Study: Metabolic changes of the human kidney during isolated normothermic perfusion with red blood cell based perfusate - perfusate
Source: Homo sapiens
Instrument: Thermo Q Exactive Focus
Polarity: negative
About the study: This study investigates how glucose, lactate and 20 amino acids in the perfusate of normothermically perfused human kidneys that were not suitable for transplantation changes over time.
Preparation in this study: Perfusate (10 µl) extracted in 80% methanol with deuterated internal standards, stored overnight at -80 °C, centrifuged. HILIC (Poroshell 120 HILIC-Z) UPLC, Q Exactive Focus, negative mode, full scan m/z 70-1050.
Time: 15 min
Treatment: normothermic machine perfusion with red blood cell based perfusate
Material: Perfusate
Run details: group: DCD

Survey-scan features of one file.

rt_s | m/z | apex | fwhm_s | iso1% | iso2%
90 | 137.024 | 1.6e5 | 3 | - | -
90 | 249.186 | 1.5e5 | 2 | - | -
90 | 357.013 | 1.3e5 | 5 | - | -
90 | 251.202 | 1.2e5 | 2 | - | -
90 | 226.181 | 1.1e5 | 5 | - | -
90 | 178.880 | 9.9e4 | 15 | - | -
90 | 282.994 | 8.1e4 | 3 | - | -
90 | 150.009 | 7.0e4 | 8 | - | -
90 | 210.077 | 5.0e4 | 10 | - | -
90 | 251.352 | 2.8e5 | 2 | - | -
90 | 238.343 | 2.2e5 | 2 | - | -
90 | 248.080 | 2.0e5 | 2 | - | -
90 | 138.019 | 1.8e5 | 18 | - | -
90 | 221.154 | 1.7e5 | 2 | - | -
90 | 508.743 | 1.6e5 | 2 | - | -
90 | 247.170 | 1.6e5 | 2 | - | -
90 | 183.139 | 1.6e5 | 2 | - | -
90 | 169.087 | 1.5e5 | 13 | - | -
90 | 222.315 | 1.3e5 | 2 | - | -
90 | 349.353 | 1.3e5 | 2 | - | -
90 | 299.370 | 1.2e5 | 2 | - | -
90 | 377.003 | 1.1e5 | 4 | - | -
90 | 195.139 | 1.1e5 | 2 | - | -
90 | 425.364 | 1.1e5 | 2 | - | -
90 | 250.343 | 1.1e5 | 2 | - | -
90 | 312.379 | 1.0e5 | 2 | - | -
90 | 434.991 | 8.2e4 | 3 | - | -
90 | 302.005 | 7.6e4 | 2 | - | -
90 | 249.151 | 6.4e4 | 3 | - | -
90 | 182.046 | 5.4e4 | 10 | - | -
90 | 159.066 | 5.1e4 | 5 | - | -
90 | 197.154 | 2.5e5 | 2 | - | -
90 | 539.431 | 2.4e5 | 2 | - | -
90 | 185.118 | 2.4e5 | 4 | - | -
90 | 201.149 | 2.4e5 | 2 | - | -
90 | 445.332 | 2.4e5 | 2 | 36 | -
90 | 226.007 | 2.1e5 | 4 | - | -
90 | 356.171 | 2.1e5 | 2 | - | -
90 | 215.165 | 2.0e5 | 2 | - | -
90 | 295.227 | 2.0e5 | 2 | - | -
90 | 145.050 | 1.9e5 | 2 | - | -
90 | 236.105 | 1.9e5 | 2 | - | -
90 | 309.172 | 1.8e5 | 6 | - | -
90 | 421.070 | 1.7e5 | 2 | - | -
90 | 447.348 | 1.7e5 | 2 | - | -
90 | 537.416 | 1.6e5 | 2 | 36 | -
90 | 302.984 | 1.6e5 | 2 | - | -
90 | 313.238 | 1.6e5 | 2 | - | -
90 | 243.196 | 1.5e5 | 2 | - | -
90 | 465.359 | 1.4e5 | 2 | - | -
90 | 196.043 | 1.4e5 | 2 | - | -
90 | 449.364 | 1.3e5 | 2 | - | -
90 | 517.390 | 1.2e5 | 2 | - | -
90 | 493.389 | 1.2e5 | 2 | - | -
90 | 399.348 | 1.2e5 | 2 | - | -
90 | 495.406 | 1.1e5 | 2 | - | -
90 | 447.133 | 1.1e5 | 2 | - | -
90 | 463.342 | 1.1e5 | 2 | - | -
90 | 519.405 | 1.1e5 | 2 | - | -
90 | 591.462 | 1.1e5 | 2 | - | -
90 | 573.452 | 1.0e5 | 2 | - | -
90 | 211.097 | 1.0e5 | 10 | - | -
90 | 575.468 | 1.0e5 | 2 | - | -
90 | 141.128 | 1.0e5 | 2 | - | -
90 | 167.108 | 9.7e4 | 3 | - | -
90 | 229.144 | 9.1e4 | 2 | - | -
90 | 577.483 | 9.0e4 | 2 | - | -
90 | 155.108 | 8.9e4 | 3 | - | -
90 | 155.071 | 8.4e4 | 5 | - | -
90 | 439.343 | 8.1e4 | 2 | - | -
90 | 423.067 | 8.1e4 | 1 | - | -
90 | 217.144 | 8.0e4 | 2 | - | -
90 | 335.367 | 7.7e4 | 1 | - | -
90 | 173.082 | 7.6e4 | 4 | - | -
90 | 246.117 | 7.2e4 | 2 | - | -
90 | 239.165 | 7.1e4 | 2 | - | -
90 | 267.197 | 7.0e4 | 2 | - | -
90 | 257.176 | 6.9e4 | 2 | - | -
90 | 271.155 | 6.9e4 | 2 | - | -
90 | 303.039 | 6.8e4 | 2 | - | -
90 | 491.374 | 6.7e4 | 2 | - | -
90 | 221.082 | 6.5e4 | 2 | - | -
90 | 567.462 | 5.7e4 | 2 | - | -
90 | 489.359 | 5.3e4 | 2 | - | -
90 | 301.165 | 5.2e4 | 3 | - | -
90 | 237.150 | 5.1e4 | 5 | - | -
90 | 156.895 | 4.4e4 | 8 | - | -
91 | 213.149 | 2.2e5 | 2 | - | -
91 | 183.015 | 2.1e5 | 14 | - | -
91 | 287.222 | 1.7e5 | 3 | - | -
91 | 150.056 | 1.5e5 | 17 | - | -
91 | 329.233 | 1.4e5 | 3 | - | -
91 | 309.156 | 1.3e5 | 3 | - | -
91 | 452.992 | 1.2e5 | 3 | - | -
91 | 143.072 | 1.2e5 | 3 | - | -
91 | 226.018 | 1.1e5 | 3 | - | -
91 | 75.009 | 1.1e5 | 5 | - | -
91 | 183.102 | 9.1e4 | 3 | - | -
91 | 511.400 | 8.6e4 | 1 | - | -
91 | 180.066 | 8.0e4 | 4 | - | -
91 | 173.118 | 7.9e4 | 4 | - | -
91 | 343.212 | 7.6e4 | 2 | - | -
91 | 243.160 | 7.5e4 | 3 | - | -
91 | 173.072 | 7.2e4 | 24 | - | -
91 | 182.028 | 6.9e4 | 3 | - | -
91 | 205.124 | 6.7e4 | 3 | - | -
91 | 437.327 | 6.6e4 | 1 | - | -
91 | 168.050 | 5.9e4 | 9 | - | -
91 | 181.087 | 5.9e4 | 3 | - | -
91 | 288.075 | 1.5e5 | 12 | - | -
91 | 185.082 | 8.3e4 | 7 | - | -
91 | 430.194 | 7.6e4 | 3 | - | -
91 | 85.029 | 7.6e4 | 19 | - | -
91 | 306.014 | 6.0e4 | 13 | - | -
91 | 370.060 | 1.1e5 | 15 | - | -
91 | 96.976 | 7.9e4 | 10 | - | -
91 | 159.893 | 4.9e4 | 7 | - | -
92 | 555.154 | 8.2e4 | 8 | - | -
92 | 226.114 | 7.9e4 | 3 | - | -
92 | 308.060 | 9.4e4 | 12 | - | -
92 | 123.012 | 4.9e4 | 14 | - | -
92 | 116.072 | 4.4e4 | 28 | - | -
92 | 74.033 | 4.1e4 | 17 | - | -
92 | 167.057 | 7.5e4 | 10 | - | -
92 | 364.056 | 6.1e4 | 14 | - | -
92 | 117.019 | 5.2e4 | 14 | - | -
92 | 336.327 | 3.9e4 | 3 | - | -
92 | 339.200 | 3.5e4 | 3 | - | -
92 | 344.037 | 3.2e4 | 4 | - | -
92 | 172.025 | 3.1e4 | 4 | - | -
93 | 159.869 | 5.9e4 | 19 | - | -
93 | 152.986 | 3.1e4 | 5 | - | -
93 | 146.908 | 1.4e5 | 13 | - | -
93 | 287.082 | 1.2e5 | 14 | - | -
93 | 125.900 | 7.9e4 | 7 | - | -
93 | 143.154 | 1.6e5 | 1 | - | -
93 | 137.036 | 1.1e5 | 17 | - | -
93 | 83.025 | 4.7e4 | 11 | - | -
94 | 98.972 | 5.0e4 | 9 | - | -
94 | 123.027 | 4.1e4 | 13 | - | -
94 | 99.006 | 1.4e5 | 16 | - | -
94 | 101.024 | 1.3e5 | 18 | - | -
94 | 186.077 | 7.4e4 | 22 | - | -
94 | 214.047 | 4.2e4 | 8 | - | -
94 | 127.897 | 3.2e4 | 2 | - | -
94 | 157.872 | 2.0e5 | 26 | - | -
94 | 180.999 | 5.3e4 | 13 | - | -
94 | 173.009 | 5.3e4 | 12 | - | -
94 | 169.025 | 5.0e4 | 14 | - | -
94 | 145.098 | 3.4e4 | 7 | - | -
94 | 119.070 | 3.2e4 | 22 | - | -
95 | 368.081 | 1.6e5 | 14 | - | -
95 | 113.022 | 1.2e5 | 14 | - | -
95 | 247.990 | 9.7e4 | 13 | - | -
95 | 304.078 | 4.7e4 | 9 | - | -
95 | 156.991 | 2.5e5 | 23 | - | -
95 | 123.902 | 1.7e5 | 23 | - | -
95 | 332.084 | 1.1e5 | 23 | - | -
95 | 162.982 | 5.2e4 | 27 | - | -
95 | 101.981 | 3.7e4 | 11 | - | -
95 | 142.020 | 2.6e5 | 19 | - | -
95 | 253.877 | 1.8e5 | 12 | - | -
95 | 123.988 | 6.8e4 | 15 | - | -
95 | 221.905 | 6.8e4 | 13 | - | -
96 | 199.824 | 4.0e4 | 10 | - | -
96 | 244.897 | 3.9e4 | 9 | - | -
96 | 119.000 | 3.2e4 | 17 | - | -
96 | 214.022 | 3.2e4 | 15 | - | -
96 | 235.974 | 9.8e4 | 15 | - | -
96 | 826.053 | 3.9e4 | 7 | - | -
96 | 103.040 | 1.6e5 | 18 | - | -
96 | 176.817 | 1.2e5 | 11 | - | -
96 | 398.486 | 5.9e4 | 2 | - | -
96 | 185.996 | 4.7e4 | 15 | - | -
96 | 137.072 | 3.6e4 | 5 | - | -
97 | 189.113 | 1.0e5 | 9 | - | -
97 | 143.143 | 6.3e4 | 3 | - | -
97 | 186.973 | 3.2e4 | 12 | - | -
97 | 143.072 | 1.1e5 | 5 | - | -
97 | 235.953 | 4.3e4 | 14 | - | -
97 | 160.914 | 3.8e4 | 6 | - | -
97 | 140.047 | 3.7e4 | 9 | - | -
97 | 95.025 | 3.6e4 | 11 | - | -
97 | 113.024 | 3.4e4 | 7 | - | -
97 | 155.035 | 3.2e4 | 4 | - | -
98 | 113.097 | 1.6e5 | 8 | - | -
98 | 324.878 | 9.2e4 | 10 | - | -
98 | 142.918 | 5.1e4 | 14 | - | -
98 | 155.108 | 4.6e4 | 3 | - | -
98 | 168.019 | 3.4e4 | 7 | - | -
98 | 217.003 | 3.3e4 | 14 | - | -
98 | 309.280 | 3.3e4 | 3 | - | -
98 | 309.204 | 3.1e4 | 1 | - | -
98 | 287.222 | 1.5e5 | 3 | - | -
98 | 236.971 | 1.2e5 | 16 | - | -
98 | 204.132 | 1.1e5 | 10 | - | -
98 | 263.074 | 8.1e4 | 13 | - | -
98 | 309.156 | 6.5e4 | 3 | - | -
98 | 168.053 | 5.5e4 | 9 | - | -
98 | 201.822 | 5.1e4 | 10 | - | -
98 | 274.820 | 5.0e4 | 9 | - | -
98 | 169.849 | 3.6e4 | 7 | - | -
98 | 181.072 | 3.1e4 | 27 | - | -
98 | 229.108 | 3.1e4 | 2 | - | -
98 | 129.019 | 2.3e5 | 24 | - | -
98 | 219.907 | 1.8e5 | 13 | - | -
98 | 159.155 | 5.4e4 | 3 | - | -
98 | 268.031 | 4.8e4 | 7 | - | -
98 | 241.084 | 4.4e4 | 13 | - | -
98 | 300.094 | 4.4e4 | 13 | - | -
98 | 147.004 | 3.9e4 | 18 | - | -
98 | 272.062 | 3.3e4 | 2 | - | -
98 | 222.765 | 3.3e4 | 7 | - | -
99 | 181.009 | 6.4e4 | 12 | - | -
99 | 159.049 | 6.0e4 | 9 | - | -
99 | 114.020 | 4.1e4 | 16 | - | -
99 | 163.077 | 4.1e4 | 8 | - | -
99 | 197.031 | 4.1e4 | 7 | - | -
99 | 133.051 | 2.7e5 | 16 | - | -
99 | 143.022 | 5.5e4 | 17 | - | -
100 | 168.999 | 8.3e4 | 8 | - | -
100 | 121.039 | 9.9e4 | 26 | - | -
100 | 164.057 | 4.6e4 | 16 | - | -
100 | 254.961 | 4.5e4 | 13 | - | -
100 | 85.999 | 6.2e4 | 28 | - | -
101 | 180.813 | 8.4e4 | 10 | - | -
101 | 92.034 | 7.9e4 | 23 | - | -
101 | 217.878 | 5.0e4 | 10 | - | -
101 | 223.020 | 5.6e4 | 13 | - | -
101 | 145.086 | 3.3e4 | 10 | - | -
101 | 178.815 | 1.9e5 | 10 | - | -
101 | 183.066 | 3.8e4 | 13 | - | -
101 | 272.822 | 3.7e4 | 9 | - | -
102 | 428.103 | 7.8e4 | 15 | - | -
102 | 201.113 | 6.0e4 | 9 | - | -
102 | 801.030 | 5.7e4 | 2 | - | -
102 | 319.212 | 5.3e4 | 4 | - | -
102 | 232.979 | 4.7e4 | 11 | - | -
102 | 201.077 | 3.7e4 | 9 | - | -
102 | 224.096 | 3.1e4 | 13 | - | -
102 | 115.004 | 1.6e5 | 22 | - | -
102 | 241.106 | 1.5e5 | 8 | - | -
102 | 360.115 | 9.5e4 | 15 | - | -
102 | 105.019 | 5.7e4 | 22 | - | -
102 | 140.920 | 5.4e4 | 11 | - | -
102 | 799.034 | 5.2e4 | 6 | - | -
102 | 215.092 | 5.1e4 | 11 | - | -
102 | 481.939 | 4.8e4 | 4 | - | -
102 | 446.189 | 3.7e4 | 4 | - | -
102 | 255.090 | 3.1e4 | 2 | - | -
103 | 143.152 | 1.9e5 | 2 | - | -
103 | 153.055 | 3.5e4 | 8 | - | -
103 | 127.001 | 2.0e5 | 21 | - | -
103 | 245.895 | 1.7e5 | 6 | - | -
103 | 190.859 | 1.1e5 | 7 | - | -
103 | 259.028 | 5.8e4 | 7 | - | -
103 | 232.867 | 5.6e4 | 7 | - | -
103 | 444.964 | 4.4e4 | 7 | - | -
103 | 404.058 | 4.1e4 | 4 | - | -
103 | 116.080 | 3.4e4 | 9 | - | -
103 | 254.015 | 3.4e4 | 7 | - | -
103 | 172.106 | 3.3e4 | 7 | - | -
103 | 230.870 | 2.9e5 | 20 | - | -
103 | 192.856 | 7.4e4 | 5 | - | -
103 | 117.056 | 5.7e4 | 19 | - | -
103 | 292.115 | 3.5e4 | 6 | - | -
104 | 143.062 | 2.4e5 | 8 | - | -
104 | 482.937 | 6.1e4 | 5 | - | -
104 | 480.940 | 6.1e4 | 6 | - | -
104 | 321.041 | 5.1e4 | 3 | - | -
104 | 136.863 | 1.2e5 | 11 | - | -
104 | 344.037 | 7.1e4 | 7 | - | -
104 | 208.935 | 4.4e4 | 7 | - | -
104 | 484.933 | 3.1e4 | 6 | - | -
104 | 169.834 | 2.2e5 | 9 | - | -
104 | 218.876 | 1.6e5 | 8 | - | -
104 | 125.900 | 5.9e4 | 4 | - | -
104 | 135.047 | 5.9e4 | 24 | - | -
104 | 127.897 | 3.1e4 | 5 | - | -
105 | 193.854 | 2.1e5 | 8 | - | -
105 | 165.837 | 1.7e5 | 7 | - | -
105 | 167.837 | 1.6e5 | 8 | - | -
105 | 163.840 | 1.6e5 | 10 | - | -
105 | 171.831 | 1.2e5 | 9 | - | -
105 | 229.119 | 8.0e4 | 7 | - | -
105 | 220.873 | 5.5e4 | 8 | - | -
105 | 243.135 | 4.8e4 | 4 | - | -
105 | 226.996 | 4.6e4 | 5 | - | -
105 | 143.869 | 5.0e4 | 6 | - | -
105 | 195.851 | 4.2e4 | 7 | - | -
106 | 173.829 | 3.6e4 | 7 | - | -
106 | 209.949 | 3.3e4 | 9 | - | -
107 | 240.064 | 3.8e4 | 4 | - | -
108 | 143.155 | 1.6e5 | 4 | - | -
108 | 180.842 | 6.8e4 | 20 | - | -
108 | 125.900 | 4.2e4 | 7 | - | -
109 | 257.939 | 6.0e4 | 18 | - | -
109 | 235.808 | 4.0e4 | 8 | - | -
109 | 178.844 | 7.5e4 | 14 | - | -
109 | 137.072 | 4.0e4 | 17 | - | -
109 | 131.061 | 3.5e4 | 16 | - | -
110 | 143.152 | 1.7e5 | 3 | 12 | -
110 | 161.108 | 1.0e5 | 12 | - | -
110 | 175.124 | 7.0e4 | 18 | - | -
110 | 407.033 | 6.0e4 | 12 | - | -
111 | 137.892 | 2.8e5 | 11 | - | -
111 | 153.868 | 9.8e4 | 9 | - | -
111 | 372.073 | 4.1e4 | 6 | - | -
112 | 421.070 | 9.3e4 | 9 | 17 | 42
112 | 215.138 | 4.4e4 | 23 | - | -
112 | 210.088 | 1.2e5 | 13 | - | -
112 | 155.866 | 6.3e4 | 10 | - | -
113 | 138.890 | 6.5e4 | 11 | - | -
113 | 235.120 | 5.3e4 | 13 | - | -
113 | 194.093 | 4.6e4 | 14 | - | -
113 | 208.789 | 3.8e4 | 10 | - | -
113 | 143.063 | 1.7e5 | 2 | - | -
113 | 163.896 | 8.6e4 | 7 | - | -
113 | 208.921 | 5.6e4 | 12 | - | -
113 | 319.152 | 4.4e4 | 18 | - | -
113 | 432.994 | 4.2e4 | 4 | - | -
113 | 191.107 | 4.1e4 | 29 | - | -
113 | 333.131 | 3.9e4 | 9 | - | -
113 | 161.072 | 3.9e4 | 28 | - | -
113 | 192.078 | 3.7e4 | 16 | - | -
113 | 434.992 | 3.6e4 | 5 | - | -
113 | 134.080 | 3.5e4 | 12 | - | -
114 | 160.954 | 7.8e4 | 12 | - | -
114 | 165.894 | 7.3e4 | 10 | - | -
114 | 143.144 | 4.1e4 | 15 | - | -
114 | 150.112 | 3.4e4 | 5 | - | -
114 | 192.911 | 6.2e4 | 13 | - | -
114 | 384.007 | 3.5e4 | 11 | - | -
114 | 179.902 | 4.3e4 | 10 | - | -
115 | 216.854 | 2.4e5 | 6 | - | -
115 | 174.887 | 1.4e5 | 10 | - | -
115 | 118.969 | 8.1e4 | 9 | - | -
115 | 254.997 | 5.2e4 | 10 | - | -
115 | 177.905 | 5.1e4 | 10 | - | -
115 | 411.026 | 3.9e4 | 2 | - | -
115 | 169.017 | 2.8e5 | 28 | - | -
115 | 100.933 | 1.7e5 | 8 | - | -
115 | 336.071 | 1.0e5 | 6 | - | -
115 | 124.984 | 9.9e4 | 7 | - | -
115 | 113.926 | 8.1e4 | 8 | - | -
115 | 128.950 | 7.5e4 | 7 | - | -
115 | 232.979 | 7.4e4 | 4 | - | -
115 | 201.906 | 6.2e4 | 9 | - | -
115 | 338.067 | 4.7e4 | 6 | - | -
115 | 217.854 | 4.4e4 | 6 | - | -
115 | 186.973 | 4.3e4 | 4 | - | -
115 | 355.062 | 4.1e4 | 8 | - | -
115 | 357.937 | 3.4e4 | 12 | - | -
115 | 201.017 | 3.2e4 | 5 | - | -
115 | 131.944 | 1.6e5 | 7 | - | -
115 | 276.000 | 1.5e5 | 4 | - | -
115 | 176.984 | 1.0e5 | 6 | - | -
115 | 154.947 | 5.6e4 | 7 | - | -
115 | 173.957 | 4.2e4 | 6 | - | -
115 | 210.931 | 3.5e4 | 9 | - | -
116 | 152.939 | 6.6e4 | 8 | - | -
116 | 212.002 | 4.2e4 | 3 | - | -
116 | 151.043 | 1.5e5 | 23 | - | -
116 | 253.111 | 8.6e4 | 6 | - | -
116 | 261.077 | 4.1e4 | 5 | - | -
116 | 431.196 | 3.7e4 | 5 | - | -
117 | 110.976 | 5.8e4 | 7 | - | -
117 | 95.980 | 5.0e4 | 8 | - | -
117 | 260.023 | 1.8e5 | 6 | - | -
117 | 205.160 | 1.6e5 | 37 | - | -
117 | 143.155 | 1.6e5 | 3 | - | -
117 | 312.172 | 9.2e4 | 8 | - | -
117 | 241.106 | 7.2e4 | 9 | - | -
118 | 116.972 | 2.2e5 | 10 | - | -
118 | 143.063 | 1.8e5 | 3 | - | -
118 | 241.085 | 5.1e4 | 6 | - | -
118 | 92.025 | 3.8e4 | 8 | - | -
118 | 194.049 | 3.8e4 | 6 | - | -
118 | 116.894 | 3.5e4 | 8 | - | -
118 | 255.090 | 9.0e4 | 7 | - | -
118 | 229.020 | 4.3e4 | 7 | - | -
118 | 325.200 | 3.1e4 | 5 | - | -
118 | 111.020 | 2.6e5 | 9 | - | -
118 | 204.128 | 6.2e4 | 8 | - | -
118 | 140.986 | 5.7e4 | 8 | - | -
118 | 307.114 | 3.3e4 | 4 | - | -
119 | 158.049 | 1.5e5 | 8 | - | -
119 | 207.012 | 6.1e4 | 7 | - | -
119 | 135.047 | 4.4e4 | 3 | - | -
119 | 217.034 | 4.4e4 | 6 | - | -
119 | 96.977 | 3.4e4 | 5 | - | -
119 | 186.044 | 3.4e4 | 5 | - | -
119 | 120.035 | 1.1e5 | 8 | - | -
119 | 146.025 | 7.0e4 | 17 | - | -
119 | 99.926 | 4.8e4 | 10 | - | -
119 | 249.099 | 4.5e4 | 7 | - | -
120 | 156.001 | 2.5e5 | 8 | - | -
120 | 297.153 | 2.0e5 | 7 | - | -
120 | 430.194 | 1.8e5 | 8 | - | -
120 | 222.080 | 1.7e5 | 8 | - | -
